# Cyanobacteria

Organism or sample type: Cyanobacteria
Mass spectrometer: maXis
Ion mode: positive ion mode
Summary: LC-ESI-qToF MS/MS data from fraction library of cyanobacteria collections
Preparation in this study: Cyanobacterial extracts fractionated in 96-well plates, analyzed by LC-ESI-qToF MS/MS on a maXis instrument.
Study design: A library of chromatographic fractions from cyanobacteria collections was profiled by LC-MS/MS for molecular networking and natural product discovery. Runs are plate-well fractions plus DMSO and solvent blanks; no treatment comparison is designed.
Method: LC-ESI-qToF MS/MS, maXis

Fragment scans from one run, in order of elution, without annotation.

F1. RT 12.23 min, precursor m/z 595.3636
| Ion m/z | INTENSITY |
| ----- | ----- |
| 226.254 | 202 |
| 226.953 | 1000 |
| 243.122 | 198 |
| 268.302 | 198 |
| 294.936 | 219 |
| 296.325 | 210 |
| 299.050 | 223 |
| 312.299 | 223 |
| 354.969 | 219 |
| 362.919 | 773 |
| 430.911 | 282 |
| 435.965 | 223 |
| 483.551 | 227 |
| 507.582 | 227 |
| 525.283 | 866 |
| 526.289 | 202 |
| 538.618 | 282 |
| 551.607 | 206 |
| 563.741 | 240 |
| 578.417 | 601 |
| 586.401 | 214 |
| 593.369 | 361 |

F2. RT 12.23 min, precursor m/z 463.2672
| Ion m/z | INTENSITY |
| ----- | ----- |
| 149.022 | 388 |
| 158.963 | 767 |
| 226.949 | 1000 |
| 228.963 | 345 |
| 242.278 | 371 |
| 274.134 | 414 |
| 319.210 | 397 |
| 325.060 | 474 |
| 326.877 | 560 |
| 337.163 | 543 |
| 345.162 | 353 |
| 347.113 | 448 |
| 347.139 | 371 |
| 393.204 | 560 |
| 394.202 | 362 |
| 395.907 | 362 |
| 415.845 | 448 |
| 419.321 | 345 |
| 430.911 | 353 |
| 460.788 | 345 |
| 461.159 | 517 |
| 461.295 | 517 |

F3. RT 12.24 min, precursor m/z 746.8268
| Ion m/z | INTENSITY |
| ----- | ----- |
| 134.998 | 421 |
| 158.099 | 421 |
| 226.950 | 833 |
| 243.168 | 474 |
| 268.956 | 404 |
| 272.200 | 404 |
| 290.250 | 438 |
| 294.938 | 412 |
| 311.263 | 386 |
| 379.913 | 465 |
| 387.098 | 535 |
| 567.059 | 430 |
| 581.375 | 412 |
| 681.455 | 438 |
| 699.619 | 404 |
| 704.464 | 404 |
| 709.384 | 1000 |
| 711.464 | 395 |
| 727.489 | 535 |
| 742.820 | 465 |
| 744.411 | 412 |
| 744.825 | 860 |

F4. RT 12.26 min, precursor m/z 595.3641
| Ion m/z | INTENSITY |
| ----- | ----- |
| 106.950 | 364 |
| 184.106 | 462 |
| 186.086 | 371 |
| 189.084 | 356 |
| 225.126 | 417 |
| 226.956 | 553 |
| 243.284 | 348 |
| 294.937 | 364 |
| 391.932 | 401 |
| 509.270 | 379 |
| 511.306 | 439 |
| 520.546 | 394 |
| 525.294 | 1000 |
| 526.297 | 825 |
| 538.590 | 455 |
| 550.591 | 447 |
| 552.816 | 371 |
| 578.435 | 1000 |
| 592.454 | 508 |
| 592.581 | 386 |
| 593.343 | 515 |
| 593.517 | 477 |

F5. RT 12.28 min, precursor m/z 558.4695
| Ion m/z | INTENSITY |
| ----- | ----- |
| 154.975 | 639 |
| 217.124 | 583 |
| 218.914 | 528 |
| 226.949 | 528 |
| 266.974 | 708 |
| 289.900 | 556 |
| 306.285 | 639 |
| 352.906 | 736 |
| 353.904 | 597 |
| 391.125 | 653 |
| 421.218 | 625 |
| 454.223 | 514 |
| 469.380 | 542 |
| 479.458 | 611 |
| 485.294 | 528 |
| 517.233 | 611 |
| 525.312 | 528 |
| 528.419 | 528 |
| 553.417 | 653 |
| 556.253 | 653 |
| 556.314 | 1000 |
| 556.531 | 722 |

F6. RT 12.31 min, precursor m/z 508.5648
| Ion m/z | INTENSITY |
| ----- | ----- |
| 200.107 | 316 |
| 226.952 | 329 |
| 229.103 | 295 |
| 239.087 | 362 |
| 243.132 | 362 |
| 254.291 | 403 |
| 271.155 | 336 |
| 283.326 | 322 |
| 288.055 | 389 |
| 304.982 | 349 |
| 331.767 | 302 |
| 359.225 | 322 |
| 394.208 | 295 |
| 406.236 | 309 |
| 417.143 | 336 |
| 439.235 | 295 |
| 465.504 | 295 |
| 490.537 | 302 |
| 505.545 | 550 |
| 506.326 | 295 |
| 506.560 | 1000 |
| 506.820 | 295 |

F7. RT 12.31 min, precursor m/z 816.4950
| Ion m/z | INTENSITY |
| ----- | ----- |
| 137.099 | 584 |
| 151.129 | 584 |
| 201.125 | 597 |
| 217.097 | 572 |
| 242.924 | 701 |
| 270.978 | 1000 |
| 276.143 | 688 |
| 309.977 | 572 |
| 362.919 | 714 |
| 401.224 | 623 |
| 466.529 | 637 |
| 469.911 | 584 |
| 494.562 | 910 |
| 522.596 | 610 |
| 523.597 | 597 |
| 557.233 | 767 |
| 608.915 | 650 |
| 642.420 | 623 |
| 751.520 | 780 |
| 812.467 | 831 |
| 812.655 | 597 |
| 814.484 | 936 |

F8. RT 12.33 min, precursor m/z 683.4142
| Ion m/z | INTENSITY |
| ----- | ----- |
| 97.061 | 278 |
| 183.027 | 331 |
| 185.071 | 311 |
| 209.145 | 311 |
| 226.951 | 1000 |
| 289.140 | 351 |
| 383.139 | 298 |
| 441.305 | 338 |
| 487.824 | 358 |
| 495.260 | 311 |
| 496.269 | 464 |
| 521.599 | 291 |
| 549.414 | 298 |
| 613.347 | 616 |
| 618.410 | 338 |
| 619.418 | 424 |
| 639.416 | 318 |
| 644.407 | 305 |
| 645.615 | 298 |
| 650.910 | 285 |
| 681.376 | 484 |
| 681.428 | 391 |

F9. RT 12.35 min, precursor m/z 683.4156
| Ion m/z | INTENSITY |
| ----- | ----- |
| 158.960 | 332 |
| 190.026 | 199 |
| 214.116 | 203 |
| 226.950 | 242 |
| 293.208 | 187 |
| 305.145 | 176 |
| 311.306 | 176 |
| 331.178 | 203 |
| 333.944 | 172 |
| 364.941 | 187 |
| 423.272 | 195 |
| 467.537 | 176 |
| 496.286 | 172 |
| 546.905 | 176 |
| 613.343 | 578 |
| 618.415 | 1000 |
| 619.406 | 211 |
| 652.473 | 176 |
| 664.472 | 293 |
| 666.405 | 187 |
| 680.468 | 191 |
| 681.379 | 176 |

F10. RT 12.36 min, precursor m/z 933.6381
| Ion m/z | INTENSITY |
| ----- | ----- |
| 158.965 | 559 |
| 165.007 | 425 |
| 226.952 | 457 |
| 270.983 | 654 |
| 277.207 | 433 |
| 311.294 | 417 |
| 362.925 | 575 |
| 380.265 | 441 |
| 430.906 | 520 |
| 470.299 | 449 |
| 626.207 | 409 |
| 664.443 | 583 |
| 689.608 | 543 |
| 725.527 | 1000 |
| 726.514 | 654 |
| 770.851 | 457 |
| 803.596 | 386 |
| 815.483 | 433 |
| 930.597 | 646 |
| 931.631 | 504 |
| 931.785 | 536 |
| 931.868 | 409 |

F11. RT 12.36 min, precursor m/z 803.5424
| Ion m/z | INTENSITY |
| ----- | ----- |
| 136.110 | 397 |
| 158.961 | 664 |
| 191.188 | 431 |
| 226.952 | 1000 |
| 228.954 | 439 |
| 265.965 | 1000 |
| 336.246 | 397 |
| 362.919 | 733 |
| 413.292 | 414 |
| 430.915 | 612 |
| 453.881 | 379 |
| 522.589 | 603 |
| 543.281 | 439 |
| 564.356 | 448 |
| 566.881 | 819 |
| 634.885 | 810 |
| 664.453 | 612 |
| 737.454 | 397 |
| 759.626 | 388 |
| 799.476 | 422 |
| 800.486 | 491 |
| 801.492 | 508 |

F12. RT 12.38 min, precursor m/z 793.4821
| Ion m/z | INTENSITY |
| ----- | ----- |
| 469.281 | 48 |
| 470.281 | 62 |
| 497.309 | 88 |
| 565.459 | 51 |
| 725.514 | 1000 |
| 726.516 | 488 |
| 727.454 | 47 |
| 727.519 | 167 |

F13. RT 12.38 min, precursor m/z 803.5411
| Ion m/z | INTENSITY |
| ----- | ----- |
| 123.098 | 369 |
| 158.964 | 333 |
| 188.023 | 340 |
| 223.998 | 347 |
| 226.950 | 1000 |
| 230.179 | 333 |
| 285.029 | 440 |
| 350.272 | 326 |
| 362.923 | 369 |
| 372.220 | 312 |
| 430.906 | 319 |
| 522.595 | 518 |
| 568.911 | 390 |
| 599.832 | 305 |
| 634.888 | 397 |
| 643.568 | 291 |
| 726.530 | 305 |
| 736.401 | 312 |
| 799.560 | 440 |
| 801.058 | 319 |
| 801.476 | 475 |
| 801.965 | 397 |

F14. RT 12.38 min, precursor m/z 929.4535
| Ion m/z | INTENSITY |
| ----- | ----- |
| 169.089 | 73 |
| 226.947 | 182 |
| 245.140 | 77 |
| 265.961 | 110 |
| 285.247 | 81 |
| 299.064 | 84 |
| 309.279 | 122 |
| 466.554 | 77 |
| 469.284 | 110 |
| 494.564 | 145 |
| 495.565 | 113 |
| 509.266 | 172 |
| 725.514 | 1000 |
| 725.623 | 73 |
| 726.519 | 367 |
| 727.530 | 145 |
| 747.504 | 87 |
| 859.538 | 108 |
| 860.549 | 103 |
| 861.533 | 73 |
| 883.473 | 249 |
| 925.633 | 87 |

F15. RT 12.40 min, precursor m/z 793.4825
| Ion m/z | INTENSITY |
| ----- | ----- |
| 469.275 | 153 |
| 475.330 | 43 |
| 497.310 | 117 |
| 725.519 | 1000 |
| 726.520 | 477 |
| 727.527 | 195 |

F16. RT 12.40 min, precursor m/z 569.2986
| Ion m/z | INTENSITY |
| ----- | ----- |
| 158.964 | 529 |
| 186.083 | 297 |
| 226.951 | 1000 |
| 254.278 | 326 |
| 264.271 | 384 |
| 265.963 | 319 |
| 266.118 | 304 |
| 282.310 | 659 |
| 294.937 | 420 |
| 311.250 | 435 |
| 312.254 | 304 |
| 313.271 | 623 |
| 324.370 | 311 |
| 353.181 | 355 |
| 354.266 | 326 |
| 362.926 | 681 |
| 391.848 | 319 |
| 430.911 | 869 |
| 523.539 | 384 |
| 534.344 | 348 |
| 549.545 | 297 |
| 566.629 | 543 |

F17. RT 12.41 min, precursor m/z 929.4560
| Ion m/z | INTENSITY |
| ----- | ----- |
| 148.001 | 93 |
| 158.967 | 138 |
| 226.951 | 117 |
| 229.121 | 93 |
| 309.280 | 178 |
| 379.041 | 104 |
| 388.852 | 93 |
| 469.272 | 199 |
| 494.567 | 216 |
| 497.324 | 93 |
| 509.279 | 102 |
| 510.262 | 93 |
| 522.595 | 99 |
| 555.111 | 99 |
| 725.515 | 1000 |
| 726.520 | 279 |
| 727.524 | 139 |
| 749.507 | 104 |
| 793.482 | 104 |
| 883.464 | 138 |
| 885.463 | 93 |
| 927.543 | 115 |

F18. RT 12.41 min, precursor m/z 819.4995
| Ion m/z | INTENSITY |
| ----- | ----- |
| 160.998 | 53 |
| 236.163 | 56 |
| 240.237 | 53 |
| 243.082 | 58 |
| 255.274 | 51 |
| 285.924 | 63 |
| 309.108 | 53 |
| 447.877 | 55 |
| 469.279 | 75 |
| 497.307 | 166 |
| 651.444 | 62 |
| 682.903 | 63 |
| 751.533 | 1000 |
| 752.536 | 456 |
| 753.543 | 191 |
| 755.544 | 56 |
| 791.574 | 58 |
| 815.510 | 191 |
| 816.516 | 245 |
| 816.636 | 62 |
| 817.518 | 85 |
| 819.487 | 67 |

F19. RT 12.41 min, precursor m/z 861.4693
| Ion m/z | INTENSITY |
| ----- | ----- |
| 163.055 | 50 |
| 214.950 | 55 |
| 226.954 | 53 |
| 285.241 | 70 |
| 311.292 | 57 |
| 441.300 | 109 |
| 449.298 | 100 |
| 469.280 | 122 |
| 470.286 | 78 |
| 497.302 | 170 |
| 498.313 | 60 |
| 582.405 | 54 |
| 635.396 | 52 |
| 663.113 | 59 |
| 725.513 | 1000 |
| 726.520 | 434 |
| 727.539 | 61 |
| 728.517 | 59 |
| 791.546 | 52 |
| 819.785 | 50 |
| 857.513 | 59 |
| 859.537 | 272 |

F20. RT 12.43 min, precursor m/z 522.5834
| Ion m/z | INTENSITY |
| ----- | ----- |
| 97.101 | 132 |
| 216.933 | 154 |
| 226.969 | 203 |
| 243.122 | 138 |
| 252.885 | 141 |
| 253.037 | 145 |
| 264.292 | 141 |
| 266.293 | 135 |
| 270.312 | 1000 |
| 270.984 | 145 |
| 271.322 | 254 |
| 282.316 | 148 |
| 292.085 | 164 |
| 334.763 | 157 |
| 378.293 | 138 |
| 381.318 | 167 |
| 460.563 | 157 |
| 485.792 | 315 |
| 519.330 | 193 |
| 519.372 | 151 |
| 520.204 | 135 |
| 520.576 | 447 |

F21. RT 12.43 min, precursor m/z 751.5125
| Ion m/z | INTENSITY |
| ----- | ----- |
| 109.033 | 175 |
| 127.040 | 250 |
| 149.138 | 178 |
| 164.142 | 166 |
| 200.955 | 191 |
| 243.077 | 172 |
| 336.105 | 175 |
| 466.542 | 156 |
| 469.276 | 831 |
| 470.278 | 172 |
| 475.306 | 172 |
| 495.295 | 584 |
| 496.300 | 187 |
| 497.308 | 1000 |
| 498.329 | 175 |
| 523.321 | 419 |
| 524.330 | 231 |
| 683.432 | 181 |
| 747.853 | 578 |
| 748.589 | 169 |
| 748.846 | 169 |
| 749.610 | 225 |

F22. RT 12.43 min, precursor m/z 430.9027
| Ion m/z | INTENSITY |
| ----- | ----- |
| 90.974 | 121 |
| 112.888 | 71 |
| 158.963 | 71 |
| 226.951 | 1000 |
| 232.088 | 73 |
| 253.113 | 86 |
| 294.939 | 68 |
| 296.859 | 61 |
| 303.060 | 73 |
| 309.181 | 66 |
| 311.298 | 174 |
| 327.185 | 60 |
| 362.935 | 53 |
| 374.185 | 60 |
| 374.270 | 114 |
| 385.199 | 81 |
| 416.280 | 81 |
| 429.173 | 73 |
| 429.274 | 109 |
| 429.319 | 171 |

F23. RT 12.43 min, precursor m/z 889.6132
| Ion m/z | INTENSITY |
| ----- | ----- |
| 158.959 | 256 |
| 211.211 | 157 |
| 226.955 | 139 |
| 229.148 | 161 |
| 265.965 | 139 |
| 279.150 | 161 |
| 309.276 | 216 |
| 339.187 | 154 |
| 403.204 | 157 |
| 467.540 | 392 |
| 494.576 | 179 |
| 497.306 | 142 |
| 498.915 | 241 |
| 539.238 | 179 |
| 618.404 | 201 |
| 647.605 | 219 |
| 687.575 | 157 |
| 751.534 | 1000 |
| 752.534 | 947 |
| 753.536 | 225 |
| 886.682 | 167 |
| 887.993 | 179 |

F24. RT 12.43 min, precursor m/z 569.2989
| Ion m/z | INTENSITY |
| ----- | ----- |
| 136.110 | 183 |
| 158.963 | 435 |
| 226.952 | 1000 |
| 228.948 | 196 |
| 237.216 | 178 |
| 264.267 | 174 |
| 294.941 | 374 |
| 295.955 | 191 |
| 311.264 | 200 |
| 362.928 | 852 |
| 427.225 | 222 |
| 430.913 | 348 |
| 431.932 | 335 |
| 437.068 | 187 |
| 461.379 | 187 |
| 464.531 | 178 |
| 510.572 | 269 |
| 521.562 | 352 |
| 522.560 | 243 |
| 524.562 | 183 |
| 534.352 | 217 |
| 567.338 | 209 |

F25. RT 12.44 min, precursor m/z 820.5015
| Ion m/z | INTENSITY |
| ----- | ----- |
| 158.157 | 70 |
| 185.044 | 76 |
| 209.116 | 76 |
| 226.955 | 137 |
| 259.075 | 82 |
| 269.103 | 78 |
| 336.926 | 73 |
| 365.943 | 73 |
| 386.309 | 70 |
| 430.906 | 75 |
| 496.281 | 124 |
| 497.308 | 75 |
| 498.311 | 116 |
| 659.565 | 90 |
| 740.648 | 73 |
| 751.530 | 1000 |
| 752.531 | 521 |
| 753.545 | 209 |
| 756.407 | 84 |
| 816.521 | 163 |
| 817.523 | 119 |
| 818.610 | 107 |

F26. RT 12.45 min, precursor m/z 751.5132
| Ion m/z | INTENSITY |
| ----- | ----- |
| 185.039 | 281 |
| 203.054 | 196 |
| 204.184 | 216 |
| 226.950 | 402 |
| 247.242 | 203 |
| 285.242 | 254 |
| 311.259 | 270 |
| 313.284 | 223 |
| 362.921 | 223 |
| 430.923 | 243 |
| 469.275 | 520 |
| 481.266 | 240 |
| 495.292 | 916 |
| 496.289 | 389 |
| 497.309 | 1000 |
| 498.313 | 335 |
| 523.321 | 243 |
| 618.409 | 210 |
| 683.415 | 308 |
| 684.427 | 206 |
| 747.848 | 422 |
| 748.853 | 524 |

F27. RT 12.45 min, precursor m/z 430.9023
| Ion m/z | INTENSITY |
| ----- | ----- |
| 158.965 | 399 |
| 165.087 | 61 |
| 177.114 | 52 |
| 209.186 | 42 |
| 226.951 | 1000 |
| 227.954 | 47 |
| 228.964 | 101 |
| 231.098 | 72 |
| 245.072 | 54 |
| 265.077 | 61 |
| 311.295 | 57 |
| 312.291 | 67 |
| 313.095 | 59 |
| 313.300 | 62 |
| 319.089 | 54 |
| 356.317 | 62 |
| 362.919 | 58 |
| 415.254 | 101 |
| 427.258 | 65 |
| 428.254 | 81 |
| 429.248 | 57 |
| 429.318 | 289 |

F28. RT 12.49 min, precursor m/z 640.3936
| Ion m/z | INTENSITY |
| ----- | ----- |
| 108.081 | 602 |
| 226.950 | 602 |
| 228.965 | 426 |
| 243.939 | 454 |
| 283.264 | 565 |
| 369.175 | 500 |
| 375.207 | 426 |
| 379.189 | 491 |
| 388.926 | 435 |
| 391.186 | 519 |
| 479.107 | 472 |
| 514.266 | 472 |
| 553.299 | 676 |
| 569.307 | 1000 |
| 570.316 | 556 |
| 609.154 | 481 |
| 637.243 | 426 |
| 637.417 | 602 |
| 637.461 | 547 |
| 638.389 | 519 |
| 638.518 | 491 |
| 638.636 | 491 |

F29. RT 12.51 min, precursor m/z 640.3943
| Ion m/z | INTENSITY |
| ----- | ----- |
| 108.080 | 231 |
| 109.089 | 274 |
| 122.108 | 245 |
| 158.964 | 288 |
| 162.042 | 241 |
| 226.957 | 222 |
| 282.311 | 222 |
| 285.294 | 255 |
| 294.938 | 212 |
| 310.028 | 217 |
| 311.931 | 236 |
| 362.923 | 222 |
| 391.198 | 212 |
| 393.212 | 231 |
| 396.194 | 311 |
| 481.335 | 217 |
| 487.186 | 222 |
| 498.501 | 217 |
| 509.295 | 222 |
| 569.312 | 401 |
| 637.395 | 1000 |
| 638.396 | 217 |

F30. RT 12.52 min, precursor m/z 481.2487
| Ion m/z | INTENSITY |
| ----- | ----- |
| 128.140 | 44 |
| 155.067 | 35 |
| 158.962 | 34 |
| 161.014 | 36 |
| 188.097 | 40 |
| 218.913 | 39 |
| 226.262 | 37 |
| 226.943 | 52 |
| 245.062 | 50 |
| 254.276 | 52 |
| 289.715 | 34 |
| 318.165 | 37 |
| 343.118 | 45 |
| 347.928 | 42 |
| 411.136 | 33 |
| 441.285 | 69 |
| 478.293 | 36 |
| 478.508 | 32 |
| 478.550 | 38 |
| 478.779 | 43 |
| 479.395 | 34 |
| 481.249 | 1000 |
